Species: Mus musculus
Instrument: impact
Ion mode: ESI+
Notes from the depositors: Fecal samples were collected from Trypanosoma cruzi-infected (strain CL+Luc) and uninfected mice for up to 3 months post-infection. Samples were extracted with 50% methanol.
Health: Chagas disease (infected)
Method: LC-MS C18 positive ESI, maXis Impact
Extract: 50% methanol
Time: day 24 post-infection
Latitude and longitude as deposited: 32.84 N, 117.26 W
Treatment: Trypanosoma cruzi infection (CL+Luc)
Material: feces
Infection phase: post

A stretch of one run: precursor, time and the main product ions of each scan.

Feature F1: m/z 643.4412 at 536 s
strong (>30%): 87.0483 89.0638 99.0837 115.0786 117.0942 133.0901 157.1252 175.1362 177.1141 389.2516 419.2688 447.2943 463.2824 477.3086 491.3145 505.3294 507.3121 563.3724 611.3619 640.0837 640.4152 640.7510 641.4330
medium (5-30%): 405.2436 521.3292 609.3797 621.4252 641.0834

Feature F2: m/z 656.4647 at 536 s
strong (>30%): 89.0631 99.0826 115.0803 117.0942 133.0896 157.1259 175.1354 177.1162 233.1795 331.2119 389.2522 426.2538 447.2919 448.2957 455.2726 505.3339 539.3025 563.3770 597.3481 621.4146 654.0858 654.4195 654.7574
medium (5-30%): 87.0490 371.2447 397.2353 551.3489 630.7523

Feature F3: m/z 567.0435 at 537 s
strong (>30%): 567.0415
medium (5-30%): 117.0951 233.1799 313.1960 319.1776 331.2113 389.2519 447.2962 505.3321 551.3419 563.3795
weak (<5%): 87.0484 115.0814 133.0891 175.1362 226.9541 261.1348 377.2096 390.2552 403.2537 409.7713 432.2628 435.2565 490.3185 506.3427 519.3347 548.3610 564.3683

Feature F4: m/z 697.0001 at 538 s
strong (>30%): 99.0844 115.0784 117.0950 157.1255 175.1362 186.1273 233.1785 331.2114 389.2529 447.2950 505.3359 563.3762 621.4168 679.4573 693.4509
medium (5-30%): 108.0899 133.0894 157.1069 313.2000 371.2408 448.2989 506.3372 564.3814 622.4202 674.4423 680.4656 693.7921 694.1263

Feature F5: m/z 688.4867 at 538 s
strong (>30%): 115.0794 117.0950 175.1367 233.1778 389.2553 447.2945 505.3351 563.3760 621.4194 679.4660 685.4567
medium (5-30%): 87.0493 99.0859 108.0903 133.0910 144.0810 157.1267 177.1165 291.2168 313.1989 331.2115 371.2414 390.2581 506.3351 564.3757 680.4683 685.2103 685.4001

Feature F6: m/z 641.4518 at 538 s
strong (>30%): 89.0629 117.0944 133.0884 157.1259 175.1360 177.1166 233.1778 389.2530 447.2960 491.3054 505.3347 520.3255 563.3752 578.3697 611.3597 621.4185 639.4125 639.7440
medium (5-30%): 144.0811 157.1075 313.2012 331.2122 404.2404 437.2331 549.3524 553.3207 615.4069 639.6614

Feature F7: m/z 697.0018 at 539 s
strong (>30%): 117.0953 157.1261 175.1363 389.2526 447.2952 505.3361 563.3787 693.4557 693.7912 694.1234 694.4600
medium (5-30%): 99.0859 115.0798 157.1073 186.1270 215.1497 233.1783 255.1587 313.2018 331.2104 371.2400 448.3005 506.3386 564.3820 621.4198 679.4631 680.4628 694.7890

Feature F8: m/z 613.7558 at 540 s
strong (>30%): 117.0953 389.2548 447.2937 610.7336 611.0678 611.3914 611.8900
medium (5-30%): 89.0629 99.0843 115.0799 133.0911 157.1266 175.1368 177.1176 233.1779 313.2018 331.2107 349.1846 371.2407 375.2362 433.2788 505.3353 535.3369 563.3831 581.3490 593.3820 610.3812

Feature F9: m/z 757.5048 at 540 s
strong (>30%): 757.5028
medium (5-30%): 117.0948 157.1266 175.1361 389.2543 447.2937 505.3365 563.3763
weak (<5%): 81.0355 87.0491 99.0846 115.0781 157.1069 175.1004 186.1268 233.1789 244.1706 313.2030 380.2446 389.2238 409.2694 438.2914 447.2588 467.3101 506.3383 621.4038 679.4461 737.4765

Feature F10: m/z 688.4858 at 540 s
strong (>30%): 89.0641 99.0840 115.0789 117.0948 133.0904 157.1271 175.1369 177.1171 233.1792 389.2498 447.2914 505.3389 563.3798 621.4177 685.4664
medium (5-30%): 87.0498 157.1095 186.1299 331.2126 371.2425 390.2548 435.2618 448.2958 476.3011 634.0867 667.4262 679.4594 685.2111

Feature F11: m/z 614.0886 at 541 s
strong (>30%): 117.0953 133.0903 175.1370 349.1872 389.2516 447.2953 505.3325 563.3701 611.3937 611.8908
medium (5-30%): 87.0482 99.0844 115.0802 157.1273 177.1152 233.1772 313.2030 331.2077 355.0699 371.2445 407.2268 418.2558 476.3041 523.3094 581.3479 610.7350 611.0722 612.3962

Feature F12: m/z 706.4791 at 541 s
strong (>30%): 99.0845 117.0951 133.0894 157.1264 175.1359 177.1164 649.1095 703.4578 706.4700
medium (5-30%): 87.0483 89.0639 115.0795 144.0814 166.0944 233.1785 403.2405 405.2499 433.2737 447.2908 449.2735 505.3369 563.3773 648.7750 670.4604 670.9716 681.4370 699.4340 703.7930

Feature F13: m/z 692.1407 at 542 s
strong (>30%): 99.0848 115.0792 117.0951 133.0900 157.1255 175.1370 177.1158 233.1771 389.2511 447.2931 505.3356 563.3781 621.4215 679.4611 688.7817 689.1140 689.4488
medium (5-30%): 87.0489 89.0638 313.2008 391.2322 396.2425 507.3212 623.4036 653.4070 683.4239 688.4520 689.7837

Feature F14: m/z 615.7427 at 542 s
strong (>30%): 615.7404
medium (5-30%): 117.0955 175.1357 331.2102 349.1851 389.2496 447.2928 505.3346 563.3730
weak (<5%): 87.0481 89.0639 99.0842 133.0884 186.1291 233.1767 313.1999 371.2437 390.2556 407.2275 418.2530 448.2977 465.2664 476.2954 506.3378 523.3094 534.3394 581.3500 592.3840

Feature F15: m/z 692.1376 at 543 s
strong (>30%): 99.0833 117.0949 133.0891 157.1253 175.1366 233.1775 389.2501 447.2931 505.3356 688.7804 689.1133
medium (5-30%): 87.0484 89.0641 115.0789 144.0811 177.1184 313.1999 331.2071 391.2352 463.2857 535.3456 563.3763 621.4196 623.3990 639.4059 679.4587 688.4464 689.4444

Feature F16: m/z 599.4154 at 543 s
strong (>30%): 117.0943 133.0903 175.1357 233.1770 305.1582 313.2021 331.2159 389.2505 396.2484 425.2642 447.2939 479.2821 505.3365 537.3270 563.3780 595.3673 596.0543 596.3908
medium (5-30%): 87.0491 115.0786 157.1249 363.2018 421.2416 429.2866 448.3020 454.2838 483.3103 491.3197

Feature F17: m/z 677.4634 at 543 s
strong (>30%): 87.0482 89.0639 99.0848 115.0788 117.0949 133.0896 157.1265 175.1351 177.1171 505.3311 674.1039 674.4442 674.7751
medium (5-30%): 144.0799 233.1769 349.1832 377.2189 389.2510 405.2449 419.2650 447.2799 449.2749 563.3716 579.3734 623.3979 637.4103 667.4267 674.2027

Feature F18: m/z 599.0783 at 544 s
strong (>30%): 89.0640 117.0954 133.0887 175.1364 331.2110 363.1991 389.2531 447.2921 505.3360 563.3746 595.3675
medium (5-30%): 99.0845 115.0796 177.1164 233.1792 305.1602 313.2031 390.2567 396.2424 421.2429 425.2645 479.2829 506.3375 537.3265 595.6385 595.7258 596.0585 596.3911

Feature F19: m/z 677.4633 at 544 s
strong (>30%): 89.0640 115.0787 117.0946 133.0895 157.1266 175.1364 177.1169 233.1789 349.1861 447.2913 674.1091 674.4448 674.7732
medium (5-30%): 87.0487 99.0843 363.2023 393.2097 405.2459 421.2432 463.2882 477.3061 505.3320 535.3434 609.3801 623.3947 637.4119 653.4133 667.4235

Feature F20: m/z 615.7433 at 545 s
strong (>30%): 615.7404
medium (5-30%): 117.0949 133.0902 175.1370 313.2010 331.2086 349.1894 389.2514 447.2934 476.2994 505.3303 563.3724
weak (<5%): 115.0785 157.1249 177.1151 186.1248 233.1776 371.2455 390.2511 407.2270 418.2536 447.7805 448.2909 465.2692 477.3048 523.3041 564.3802 581.3506

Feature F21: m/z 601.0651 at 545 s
strong (>30%): 601.0643
medium (5-30%): 117.0947 175.1359 313.1998 331.2103 363.2004 389.2516 447.2939 505.3341 563.3757 595.3651 598.3834
weak (<5%): 133.0890 157.1095 177.1172 233.1791 305.1613 367.2206 396.2440 409.2683 421.2442 429.2861 448.2994 454.2854 506.3455 512.3274 537.3257 564.3830

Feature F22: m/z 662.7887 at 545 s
strong (>30%): 87.0487 89.0635 99.0848 115.0798 117.0942 133.0905 157.1261 175.1363 177.1160 233.1785 447.2902 659.4341 659.7665 660.0985
medium (5-30%): 361.2213 389.2438 391.2333 405.2459 449.2737 505.3333 593.3864 609.3835 623.3937 637.4152 639.3975 651.4261 653.4071 660.4352

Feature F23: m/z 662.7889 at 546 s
strong (>30%): 89.0640 99.0845 115.0789 117.0956 133.0902 157.1247 175.1373 177.1166 389.2507 405.2461 447.2931 463.2914 505.3324 579.3764 623.4016 637.4143 659.4351 659.7000 659.7690 660.0958
medium (5-30%): 81.0345 87.0488 233.1770 349.1890 377.2167 419.2665 551.3394 563.3791

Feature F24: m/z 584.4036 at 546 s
strong (>30%): 87.0490 115.0791 117.0950 133.0896 175.1371 313.2036 319.1763 331.2155 371.2431 377.2161 389.2547 403.2552 432.2712 435.2572 447.2941 448.2948 490.3157 493.3032 505.3367 551.3417 563.3784 581.3837 582.3770
medium (5-30%): 151.0894 157.1088 233.1779 301.1591 581.7207

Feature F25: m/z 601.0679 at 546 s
strong (>30%): 601.0655
medium (5-30%): 117.0937 175.1371 331.2135 371.2467 389.2543 447.2958 483.3060 505.3355 537.3229 563.3784 595.3632
weak (<5%): 89.0656 99.0860 115.0784 133.0902 157.1269 233.1757 305.1634 313.2035 363.2008 367.2251 396.2458 421.2393 425.2672 448.3012 454.2893 541.3547

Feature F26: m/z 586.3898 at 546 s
strong (>30%): 586.3898
medium (5-30%): 99.0839 117.0954 175.1376 301.1577 313.2007 331.2108 389.2542 447.2954 505.3348 563.3798 584.3736
weak (<5%): 89.0642 133.0905 157.1253 186.1269 233.1792 299.1418 371.2437 374.2302 390.2592 403.2526 409.2719 435.2567 461.2940 551.3391 584.6244 584.8867

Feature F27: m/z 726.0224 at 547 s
strong (>30%): 99.0842 117.0946 157.1262 175.1371 186.1278 233.1774 331.2122 389.2530 447.2952 505.3357 563.3758 621.4176 679.4642 722.8049 723.1393 723.4766
medium (5-30%): 108.0906 115.0788 133.0903 157.1075 313.2012 448.2983 506.3387 561.3668 564.3813 622.4214 680.4634 723.8079

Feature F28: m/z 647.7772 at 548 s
strong (>30%): 89.0642 99.0843 115.0787 117.0949 133.0896 157.1262 175.1355 177.1151 447.2917 477.3055 505.3341 563.3792 644.7598 645.0941 645.4294
medium (5-30%): 87.0471 144.0813 233.1788 313.2005 389.2487 391.2318 405.2464 410.2601 419.2671 435.2568 521.3276 637.4142

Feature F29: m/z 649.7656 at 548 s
strong (>30%): 649.7640
medium (5-30%): 117.0941 133.0904 175.1370 177.1161 447.2924 505.3294 647.4131
weak (<5%): 87.0488 89.0653 115.0804 144.0817 157.1253 305.1613 313.2036 377.2199 389.2543 419.2658 449.2735 477.3019 491.3181 493.3019 563.3721 579.3711 621.4227 646.7369 647.0752 647.7316

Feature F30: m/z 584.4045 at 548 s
strong (>30%): 99.0854 117.0939 175.1358 313.2001 331.2099 377.2172 389.2531 435.2617 447.2966 505.3399 551.3398 563.3854 581.0452 581.3818 582.3682 582.8774
medium (5-30%): 81.0338 115.0790 133.0900 387.2324 390.2565 432.2758 445.2857 448.2957 461.7941 493.2992 519.3387 581.7128
